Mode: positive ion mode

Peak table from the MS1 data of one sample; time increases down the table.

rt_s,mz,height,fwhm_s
4,109.963,3.0e0,3
6,159.970,8.8e0,4
6,128.951,4.1e1,8
7,139.035,9.3e0,5
8,149.049,1.1e1,3
8,408.850,2.0e0,4
9,141.963,1.2e2,36
9,131.935,6.1e0,3
11,156.977,6.9e0,4
13,193.908,2.6e0,3
14,185.987,6.0e0,4
14,147.069,5.1e0,8
15,135.947,1.3e1,3
15,111.033,8.1e0,4
15,128.956,4.7e1,11
15,143.962,1.5e1,7
16,114.077,1.5e1,12
16,147.069,5.1e0,8
17,245.860,3.0e0,6
17,117.939,2.4e1,7
17,107.952,8.1e0,8
19,143.966,1.9e1,4
19,139.984,1.2e1,7
19,111.027,1.0e1,8
19,113.967,5.6e1,16
20,186.955,2.7e1,4
20,149.973,5.1e0,5
20,183.977,2.0e0,5
21,118.952,1.0e1,3
21,115.981,4.3e0,2
22,114.971,1.2e1,5
22,128.957,4.8e1,5
23,149.950,8.1e0,6
23,163.124,5.1e0,4
25,101.974,3.0e0,7
25,130.969,3.6e1,5
26,142.963,9.1e0,6
26,182.959,6.6e0,6
26,107.948,7.5e0,4
26,115.969,5.1e0,4
